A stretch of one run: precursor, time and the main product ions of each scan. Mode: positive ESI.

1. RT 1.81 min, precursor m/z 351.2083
{"peak_list": [[351.2122, 999], [333.1982, 60], [335.2072, 58], [181.0829, 39], [182.1053, 37], [318.2090, 32], [265.0602, 28], [336.0425, 24], [223.1662, 22], [197.1171, 19], [196.1297, 18], [317.2032, 15], [323.0998, 15], [265.2042, 14], [193.0972, 14], [307.1961, 13], [276.1969, 11], [259.0356, 9]]}

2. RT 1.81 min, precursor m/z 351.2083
{"peak_list": [[351.2106, 999], [317.1934, 86], [335.2275, 72], [293.2026, 70], [326.0966, 70], [239.0553, 69], [96.0465, 69], [195.0868, 62], [333.2019, 56], [324.1202, 48], [223.1248, 47], [248.0919, 45], [153.0240, 37], [123.0769, 37], [251.2060, 36], [238.1336, 33], [289.2077, 31], [318.2030, 29], [174.0592, 27], [299.1829, 25], [195.1331, 24], [225.1367, 24], [269.1059, 19], [241.0943, 18], [291.0925, 17], [336.2516, 16], [335.1999, 16], [239.0849, 15], [227.1729, 15], [318.2386, 15], [191.0625, 15], [292.1161, 14], [158.0749, 14], [223.1426, 14], [308.1179, 14], [305.1646, 13]]}

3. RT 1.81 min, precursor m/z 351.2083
{"peak_list": [[95.0095, 999], [195.1078, 894], [189.0703, 889], [210.1017, 856], [95.0851, 847], [197.0683, 839], [72.0785, 838], [168.0654, 834], [166.0803, 823], [205.1017, 806], [161.1127, 746], [108.0118, 717], [157.0292, 707], [131.0827, 676], [121.0300, 639], [281.0891, 600], [171.0793, 564], [188.0638, 553], [97.0159, 526], [138.0568, 486], [179.0836, 476], [208.1357, 455], [97.0641, 451], [160.0710, 414], [241.0568, 378], [225.1267, 306], [335.2148, 278], [306.0623, 263], [191.9714, 259], [149.0501, 237], [214.1155, 234], [194.0958, 231], [325.1100, 230], [166.1248, 230], [207.1155, 224], [124.0767, 218]]}

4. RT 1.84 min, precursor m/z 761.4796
{"peak_list": [[761.4887, 999], [383.0618, 44], [240.1196, 40], [474.2740, 38], [328.9188, 37], [647.3673, 35], [500.1135, 34], [717.4666, 27], [355.2354, 24], [730.3813, 23], [756.9711, 20], [441.1748, 17], [432.1725, 12], [745.2463, 5]]}

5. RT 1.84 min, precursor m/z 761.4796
{"peak_list": [[761.4861, 999], [453.1456, 65], [408.3289, 36], [469.0862, 35], [432.1226, 31], [496.2669, 30], [677.3578, 30], [391.2174, 26], [664.9114, 24], [660.2224, 22], [353.2198, 17], [524.3173, 16], [582.1874, 15], [744.2885, 13], [219.0982, 11], [540.2136, 10], [740.7905, 9], [389.2034, 8], [513.3254, 8], [546.2940, 7]]}

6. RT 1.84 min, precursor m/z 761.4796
{"peak_list": [[761.4869, 999], [380.2262, 205], [73.0466, 181], [180.0940, 164], [529.1664, 101], [193.0850, 81], [542.2087, 76], [716.4800, 72], [460.2507, 71], [255.0685, 71], [713.2858, 67], [254.0704, 64], [513.1713, 64], [422.2519, 63], [450.2619, 62], [394.2574, 62], [688.2577, 58], [248.1252, 57], [323.0440, 54], [427.0454, 48], [744.4760, 47], [573.1574, 47], [717.3174, 46], [656.1284, 45], [400.1391, 45], [389.0454, 39], [603.3639, 38], [646.2590, 37], [679.2639, 36], [660.4026, 36], [521.1306, 35], [327.1024, 35], [233.1302, 34], [759.1255, 32], [155.1413, 31], [703.9244, 28]]}

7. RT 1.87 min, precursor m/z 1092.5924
{"peak_list": [[1092.6064, 999], [883.4848, 12], [963.5679, 8], [508.1365, 8], [996.5396, 7], [1057.5458, 7], [481.2965, 7], [295.2677, 5]]}

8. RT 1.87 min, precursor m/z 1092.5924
{"peak_list": [[1092.6045, 999], [1048.5737, 23], [193.1002, 14], [363.2457, 13], [604.3840, 12], [531.0002, 10], [775.5024, 10], [762.6882, 8], [1089.1392, 8], [963.5352, 7], [1049.6442, 7], [743.4077, 7], [955.6212, 7], [895.4600, 6], [430.9078, 6], [1064.5950, 6], [1052.5315, 6], [661.4317, 6], [818.4642, 6], [305.6899, 6], [1051.0559, 6], [742.2352, 5], [513.2213, 5], [781.3389, 5]]}

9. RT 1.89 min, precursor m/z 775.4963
{"peak_list": [[775.5077, 999], [315.1264, 25], [363.1985, 17], [281.1508, 16], [547.1413, 16], [768.0432, 12], [615.3697, 11], [719.1511, 10], [379.1392, 9], [646.4029, 9], [771.4489, 8], [532.3043, 7]]}

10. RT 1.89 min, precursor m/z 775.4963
{"peak_list": [[775.5016, 999], [141.0703, 57], [355.2430, 30], [590.2182, 26], [665.1214, 21], [223.7493, 17], [191.0863, 14], [757.4928, 13], [425.1906, 12], [714.2080, 11], [534.3644, 11], [522.3003, 9], [758.4615, 7], [492.4291, 7], [771.5545, 7], [642.3224, 6], [647.3663, 6], [659.4398, 6], [448.9948, 5], [324.0570, 5]]}

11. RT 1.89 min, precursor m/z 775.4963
{"peak_list": [[775.5035, 999], [201.0898, 59], [281.1553, 55], [730.4811, 45], [394.2386, 41], [265.1285, 37], [569.2375, 35], [548.2842, 29], [424.2592, 27], [759.4816, 26], [731.4849, 24], [534.3480, 24], [318.0910, 23], [304.1252, 23], [424.1124, 21], [522.3117, 21], [570.2278, 20], [732.9221, 19], [425.1198, 19], [89.0583, 18], [526.1491, 18], [404.2631, 18], [489.3405, 17], [601.3998, 16], [561.3698, 16], [448.2640, 15], [462.1599, 14], [617.4180, 14], [641.1221, 14], [533.1826, 13], [569.0311, 13], [502.0328, 13], [375.2033, 12], [532.2714, 11], [655.3085, 11], [425.2120, 10]]}

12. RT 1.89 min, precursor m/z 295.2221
{"peak_list": [[295.2235, 999], [279.2288, 766], [277.2172, 497], [67.0537, 316], [171.0972, 249], [139.1103, 216], [159.1108, 206], [121.0991, 195], [280.2320, 194], [81.0684, 192], [149.1314, 178], [156.0738, 172], [154.1301, 163], [83.0810, 159], [99.0783, 154], [100.0485, 134], [185.1119, 120], [125.0580, 115], [97.0613, 114], [264.9260, 112], [109.0996, 110], [95.0793, 108], [71.0471, 101], [207.1359, 97], [161.1303, 96], [179.0366, 91], [155.1136, 90], [125.0966, 85], [108.0851, 85], [278.9569, 81], [141.1253, 76], [119.0894, 75], [266.1818, 71], [261.2234, 69], [170.1272, 66], [262.9213, 66]]}

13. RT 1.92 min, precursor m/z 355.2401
{"peak_list": [[355.2428, 999], [341.0167, 139], [342.0134, 54], [212.0483, 44], [263.2348, 37], [337.2494, 26], [339.2263, 11], [251.0608, 10]]}

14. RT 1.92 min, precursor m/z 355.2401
{"peak_list": [[355.2425, 999], [73.0469, 192], [265.1802, 147], [217.0738, 121], [74.0469, 109], [341.0164, 94], [188.0672, 89], [279.1595, 77], [195.1092, 77], [186.1208, 74], [159.0591, 71], [277.1975, 63], [309.1584, 60], [279.2289, 54], [128.1430, 50], [328.1107, 49], [130.0685, 48], [326.9849, 47], [150.0536, 43], [303.0778, 43], [343.0264, 38], [342.0307, 37], [266.1662, 37], [353.1675, 36], [267.0806, 34], [145.0974, 33], [324.9801, 30], [66.0027, 26], [337.2171, 22], [281.0515, 22], [278.2103, 21], [159.0415, 17], [176.1304, 17], [325.9789, 16], [149.0390, 14], [321.1269, 14]]}

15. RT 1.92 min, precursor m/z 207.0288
{"peak_list": [[207.0303, 999], [107.0833, 100], [95.0630, 93], [103.0570, 88], [151.0727, 54], [162.9707, 53], [115.0517, 41], [190.1141, 41], [173.1238, 40], [57.0711, 21], [123.0822, 20]]}

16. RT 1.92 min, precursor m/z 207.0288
{"peak_list": [[191.0022, 999], [191.9988, 350], [164.0203, 336], [83.0475, 295], [156.0599, 277], [192.9954, 271], [169.0722, 249], [148.1014, 235], [73.0646, 230], [182.0777, 211], [131.0839, 192], [180.0997, 192], [93.0681, 154], [111.0436, 145], [119.0007, 130], [135.0865, 117], [177.0818, 110], [148.0380, 108], [193.1051, 91], [141.1060, 89], [107.0824, 75], [135.1129, 61], [97.0662, 59], [193.0696, 57], [154.0660, 52], [181.0379, 45]]}

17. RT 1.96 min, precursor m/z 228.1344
{"peak_list": [[228.1380, 999], [97.0622, 171], [203.1740, 160], [184.0820, 99], [199.0327, 86], [186.0911, 80], [95.0883, 79], [125.0951, 71], [101.0084, 63], [171.1133, 60], [154.0611, 58], [176.9974, 47], [200.0999, 46], [153.0884, 45], [150.0868, 39], [172.0164, 27]]}

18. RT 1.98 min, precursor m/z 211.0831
{"peak_list": [[211.0814, 999], [168.0937, 118], [109.0997, 103], [181.0987, 95], [193.1522, 74], [157.0181, 49], [197.0352, 48], [186.0462, 44], [193.0736, 44], [157.0939, 43], [111.0793, 40], [168.0118, 35], [192.9502, 33], [170.0259, 33], [83.0450, 31], [157.0589, 30], [113.0157, 29], [152.9819, 26], [183.0374, 18], [69.0658, 15], [167.1837, 11]]}

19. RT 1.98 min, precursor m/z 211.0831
{"peak_list": [[192.0654, 999], [140.0405, 671], [169.0694, 641], [115.0531, 522], [55.0124, 460], [70.0600, 409], [143.0558, 407], [168.0605, 405], [155.0546, 387], [154.0661, 385], [171.0833, 263], [166.0591, 250], [128.0566, 245], [128.0422, 234], [116.0517, 227], [156.0724, 225], [193.0767, 164], [166.9393, 160], [167.0540, 134], [175.8568, 101], [53.0352, 72], [66.0888, 53]]}

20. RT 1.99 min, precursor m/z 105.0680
{"peak_list": [[105.0648, 999], [77.0356, 517], [79.0498, 202], [103.0500, 166], [78.0383, 129], [51.0209, 99], [58.0610, 69], [51.9811, 62], [100.9330, 46], [53.9358, 36], [52.0204, 34], [55.0509, 29], [53.0325, 27]]}

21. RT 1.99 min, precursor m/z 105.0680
{"peak_list": [[77.0350, 999], [79.0500, 877], [51.0197, 781], [91.0500, 510], [105.0643, 506], [92.0564, 293], [80.0488, 233], [52.0213, 232], [67.0492, 212], [103.0494, 193], [53.0345, 177], [66.0449, 177], [78.0369, 163], [63.0200, 116], [77.0580, 56], [65.0355, 54], [80.0197, 51]]}

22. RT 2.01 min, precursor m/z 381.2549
{"peak_list": [[381.2582, 999], [365.0863, 67], [167.0753, 54], [322.2260, 48], [295.1421, 34], [166.0826, 29], [337.2165, 27], [236.1649, 26], [338.1790, 25], [307.2380, 24], [269.0826, 21], [265.0436, 20], [88.0812, 20], [364.1683, 19], [349.1955, 15], [142.0347, 15], [366.1757, 15], [203.1275, 15], [291.9133, 14], [338.2397, 13], [268.0942, 12], [268.7096, 12], [70.0631, 9], [296.0753, 8], [321.7588, 7], [313.9238, 7]]}

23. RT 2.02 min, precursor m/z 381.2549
{"peak_list": [[87.0418, 999], [81.0661, 573], [168.0747, 550], [253.1839, 369], [165.0868, 365], [142.0276, 363], [363.0982, 327], [367.1442, 321], [289.0903, 308], [283.1211, 294], [337.0835, 285], [102.0896, 264], [97.1033, 254], [132.1065, 230], [90.0543, 220], [277.2215, 206], [249.1344, 205], [133.0986, 203], [367.6844, 173], [191.1066, 155], [366.1175, 154], [228.1319, 147], [319.2579, 146], [311.1319, 146], [188.0686, 142], [244.0953, 136], [179.0975, 123], [339.1214, 119], [98.0322, 117], [205.1602, 111], [269.1405, 108], [336.0937, 100], [149.0966, 100], [189.1420, 87], [316.2009, 86], [379.1595, 81]]}

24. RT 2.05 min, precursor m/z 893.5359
{"peak_list": [[815.2341, 999], [624.8340, 927], [876.5294, 860], [603.3734, 794], [322.1529, 753], [889.1454, 715], [864.0849, 635], [878.0039, 595], [887.8879, 536], [889.5888, 513]]}

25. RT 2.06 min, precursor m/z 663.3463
{"peak_list": [[663.3557, 999], [244.0256, 46], [356.1858, 26], [645.1965, 26], [89.0616, 26], [549.1819, 25], [633.2380, 23], [659.6815, 22], [651.1428, 18], [172.0747, 17], [466.1315, 17], [463.2619, 16], [661.3073, 11]]}

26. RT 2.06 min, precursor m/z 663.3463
{"peak_list": [[663.3510, 999], [501.3068, 357], [73.0281, 121], [502.3065, 116], [459.1037, 110], [144.0831, 108], [140.0670, 105], [243.1139, 104], [402.1886, 91], [202.0823, 91], [86.0978, 90], [495.2621, 90], [397.1622, 80], [109.0986, 73], [473.1841, 71], [571.1049, 70], [634.3619, 68], [486.2697, 68], [329.1287, 67], [360.2812, 62], [363.0545, 54], [635.1631, 54], [125.0585, 53], [384.1464, 52], [477.0877, 51], [172.0756, 48], [81.0331, 45], [270.9875, 43], [478.1603, 42], [551.3478, 41], [315.1204, 40], [572.3044, 39], [83.0895, 39], [485.1215, 36], [659.6011, 31], [353.2262, 31]]}

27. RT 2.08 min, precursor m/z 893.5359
{"peak_list": [[893.5471, 999], [775.4974, 65], [775.5237, 47], [776.5049, 43], [413.2065, 16], [748.9662, 14], [657.4794, 14], [716.4412, 11], [876.0775, 11], [234.1887, 10], [314.0833, 10], [891.1919, 9], [396.1857, 9], [96.0433, 8], [876.5175, 8], [847.1407, 7]]}

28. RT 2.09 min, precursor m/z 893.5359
{"peak_list": [[893.5435, 999], [775.4982, 461], [776.5027, 187], [716.4578, 26], [777.5187, 22], [398.2380, 19], [160.0370, 17], [657.4719, 16], [592.2023, 13], [889.1308, 11], [810.0292, 10], [879.1299, 9]]}

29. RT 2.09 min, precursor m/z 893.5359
{"peak_list": [[775.5028, 999], [893.5460, 534], [776.5052, 300], [777.5188, 43], [220.0773, 20]]}

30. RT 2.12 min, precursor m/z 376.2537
{"peak_list": [[376.2555, 999], [71.0510, 231], [302.1768, 85], [57.0710, 36], [271.8419, 28]]}

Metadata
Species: Antarctic bacteria
MS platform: Agilent QTOF
Sample: medium: ISP2; treatment: sodium nitroprusside (SNP)
Dataset: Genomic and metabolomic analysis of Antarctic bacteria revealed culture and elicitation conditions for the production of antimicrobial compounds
